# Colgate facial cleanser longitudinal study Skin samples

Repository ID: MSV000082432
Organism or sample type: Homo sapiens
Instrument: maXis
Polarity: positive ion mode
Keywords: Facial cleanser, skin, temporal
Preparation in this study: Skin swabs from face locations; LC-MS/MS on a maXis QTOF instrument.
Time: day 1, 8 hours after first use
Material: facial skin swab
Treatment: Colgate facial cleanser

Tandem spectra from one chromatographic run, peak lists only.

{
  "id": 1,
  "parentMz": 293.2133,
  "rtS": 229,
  "productMz": [293.2103, 275.1993, 105.0726, 211.1714, 209.1179, 121.0993, 291.1590, 169.0854, 212.1692, 160.0691, 195.1018, 184.0740, 235.1340, 133.1037, 149.0980, 173.1373, 211.1388, 247.1860],
  "rel": [100, 51, 50, 50, 47, 40, 36, 34, 27, 25, 22, 20, 20, 19, 19, 19, 19, 19]
}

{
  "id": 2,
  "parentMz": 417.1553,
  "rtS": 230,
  "productMz": [191.0699, 181.0472, 263.0975, 213.1091, 164.0796, 381.1994, 381.2393, 195.1381, 99.0422, 128.1089, 399.2118, 305.1183, 111.0816, 338.1121, 167.0740, 119.0435, 208.0683, 192.0757],
  "rel": [100, 46, 40, 20, 20, 17, 16, 16, 15, 14, 13, 13, 11, 11, 11, 11, 10, 10]
}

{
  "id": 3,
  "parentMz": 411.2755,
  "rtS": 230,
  "productMz": [393.2681, 411.2698, 357.2299, 183.1025, 151.0805, 202.1275, 175.1122, 193.0856, 409.2185, 155.1080, 86.0696, 143.1115, 100.0456, 107.0886, 240.1559, 311.2426, 85.0652, 195.0976],
  "rel": [100, 95, 89, 86, 68, 67, 64, 61, 60, 57, 55, 55, 55, 53, 53, 53, 51, 51]
}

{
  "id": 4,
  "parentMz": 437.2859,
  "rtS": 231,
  "productMz": [437.2850, 435.2743, 435.2362, 167.0706, 245.1442, 291.2004, 98.0688, 123.0856, 419.2737, 97.0748, 209.1504, 321.1294, 381.2394, 183.0630, 380.1232, 173.0809, 420.2683, 251.1657],
  "rel": [100, 19, 15, 6, 5, 4, 4, 4, 4, 4, 3, 3, 3, 3, 3, 3, 3, 3]
}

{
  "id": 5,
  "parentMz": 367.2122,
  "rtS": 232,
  "productMz": [365.1887, 367.2164, 349.2413, 365.2239, 101.0631, 349.2033, 323.1337, 207.0707, 183.1031, 332.1954, 279.1630, 267.1669, 327.0019, 217.1153, 209.1158, 351.1819, 225.1096, 266.1581],
  "rel": [100, 69, 42, 35, 27, 26, 26, 25, 24, 24, 23, 23, 23, 22, 22, 21, 21, 21]
}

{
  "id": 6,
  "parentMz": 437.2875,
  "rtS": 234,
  "productMz": [437.2885, 435.2696, 435.2399, 417.2726, 419.2698, 167.0712, 311.1032, 419.2383, 282.0883, 435.1968, 251.1645, 235.1451, 253.1110, 207.1498, 301.1833, 279.1520, 205.1190, 233.0785],
  "rel": [100, 24, 17, 8, 6, 5, 4, 4, 4, 4, 4, 4, 4, 4, 3, 3, 3, 3]
}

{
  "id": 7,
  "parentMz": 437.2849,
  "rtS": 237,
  "productMz": [435.2706, 349.2307, 226.0918, 207.0713, 335.1753, 204.1252, 95.0910, 181.0832, 251.1583, 223.0614, 417.2506, 167.0738, 419.2794, 405.2218, 156.1081, 417.1978, 183.1191, 301.0956],
  "rel": [100, 36, 26, 26, 24, 23, 23, 22, 21, 21, 21, 20, 20, 20, 19, 19, 18, 18]
}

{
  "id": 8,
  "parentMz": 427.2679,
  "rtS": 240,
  "productMz": [427.2670, 205.1212, 311.1832, 265.1380, 409.2589, 203.1036, 239.1293, 213.1134, 425.2589, 83.0500, 224.0953, 271.1667, 313.2613, 95.0863, 109.0618, 139.1172, 227.1631, 371.2469],
  "rel": [100, 13, 12, 12, 12, 12, 11, 11, 10, 10, 10, 9, 9, 9, 9, 9, 8, 8]
}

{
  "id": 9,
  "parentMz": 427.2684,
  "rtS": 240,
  "productMz": [409.2301, 393.2613, 390.1954, 375.2480, 245.1527, 411.2409, 393.2290, 209.1530, 149.0957, 140.0562, 176.0981, 277.1447, 165.0924, 221.0784, 373.2198, 408.2282, 391.2557, 407.2339],
  "rel": [100, 99, 93, 85, 84, 81, 76, 72, 64, 59, 57, 57, 56, 52, 51, 51, 51, 51]
}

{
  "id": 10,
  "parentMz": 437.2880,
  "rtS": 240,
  "productMz": [437.2859, 435.2664, 435.2284, 139.0511, 227.1429, 247.1339, 249.1163, 339.1913, 171.1114, 419.2734, 155.0713, 321.1651, 259.1656, 420.2747, 209.0867, 418.2603, 105.0720, 186.0818],
  "rel": [100, 40, 29, 10, 9, 7, 7, 7, 7, 7, 6, 6, 6, 6, 6, 6, 6, 5]
}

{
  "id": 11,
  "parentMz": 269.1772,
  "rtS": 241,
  "productMz": [251.1650, 251.2049, 95.0506, 167.1480, 267.1549, 252.2468, 269.1764, 111.0798, 97.0638, 158.0891, 107.0474, 213.1812, 184.1728, 149.1317, 251.2329, 267.1212, 209.1608, 167.1052],
  "rel": [100, 49, 44, 40, 40, 38, 38, 36, 31, 29, 28, 27, 27, 24, 24, 22, 22, 21]
}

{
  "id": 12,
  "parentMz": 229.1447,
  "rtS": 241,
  "productMz": [229.1445, 211.0952, 177.1294, 173.1178, 151.1118, 212.1017, 91.0582, 175.1109, 173.0956, 208.0687, 149.0590],
  "rel": [100, 57, 35, 32, 29, 29, 23, 23, 16, 16, 12]
}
